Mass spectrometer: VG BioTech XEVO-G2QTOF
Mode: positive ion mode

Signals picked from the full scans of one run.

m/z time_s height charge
435.260 367 2.7e2 -
142.124 367 2.5e2 -
130.009 367 2.4e2 -
153.129 367 2.3e2 -
525.236 367 2.0e2 -
590.274 367 1.9e2 -
503.269 367 1.3e2 -
502.273 367 2.2e2 -
450.219 367 1.3e2 -
467.222 368 6.0e2 -
158.961 368 5.9e2 -
219.174 368 4.7e2 -
525.225 368 3.7e2 -
533.331 368 2.5e2 -
143.039 368 2.3e2 -
989.525 368 2.3e2 1
504.310 368 2.2e2 -
285.182 368 1.7e2 -
737.338 368 1.5e2 -
287.205 368 1.3e2 -
171.142 368 2.2e2 -
504.291 369 4.4e2 -
549.331 369 2.8e2 -
169.978 369 2.2e2 -
532.324 369 6.4e2 -
255.191 369 2.7e2 -
973.530 369 2.4e2 -
142.120 369 1.7e2 -
281.157 370 5.2e2 -
309.185 370 3.6e2 -
327.192 370 3.4e2 -
255.197 370 2.9e2 -
541.230 370 2.5e2 -
237.184 370 2.4e2 -
530.315 370 2.1e2 -
145.101 370 1.4e2 -
441.302 370 6.8e2 -
425.304 370 6.6e2 -
483.225 370 6.0e2 -
489.282 370 2.6e2 -
625.214 370 1.4e2 -
505.231 371 5.2e2 -
469.240 371 4.4e2 -
423.296 371 2.5e2 -
1073.528 371 1.9e2 -
442.295 371 1.8e2 -
1053.486 371 1.3e2 1
531.212 371 1.3e2 -
443.325 372 5.0e2 -
431.227 372 2.3e2 -
169.118 372 1.4e2 -
548.316 374 6.7e2 -
265.160 374 5.9e2 -
437.264 374 5.8e2 -
433.234 374 5.7e2 -
454.269 374 5.0e2 -
541.213 374 4.2e2 -
301.219 374 4.1e2 -
530.306 374 2.7e2 -
170.094 374 1.8e2 -
545.256 374 1.6e2 -
433.225 375 5.4e2 -
437.268 375 4.8e2 -
1006.526 375 4.0e2 -
457.290 375 2.8e2 -
455.277 375 2.7e2 -
130.010 375 2.0e2 -
501.231 375 1.6e2 -
293.185 375 1.5e2 -
553.237 375 4.5e2 -
205.194 375 3.8e2 -
1071.480 375 3.0e2 -
221.188 375 2.9e2 -
439.289 375 1.8e2 -
425.272 375 1.5e2 -
525.210 376 5.7e2 -
504.270 376 3.2e2 -
520.285 376 3.1e2 -
450.241 376 2.5e2 -
434.236 376 2.0e2 -
268.176 376 2.0e2 -
128.952 376 1.6e2 -
509.240 376 1.6e2 -
503.245 376 1.5e2 -
143.036 376 1.4e2 -
425.162 376 1.4e2 -
589.250 376 1.3e2 -
533.227 376 4.0e2 -
487.275 376 3.1e2 -
329.209 376 1.6e2 -
535.246 376 1.5e2 -
546.309 376 1.4e2 -
585.235 376 1.3e2 -
127.037 376 2.4e2 -
290.082 376 2.1e2 -
503.269 376 2.0e2 -
501.240 376 1.3e2 -
261.220 377 7.3e2 -
504.285 377 3.9e2 -
231.051 377 3.7e2 -
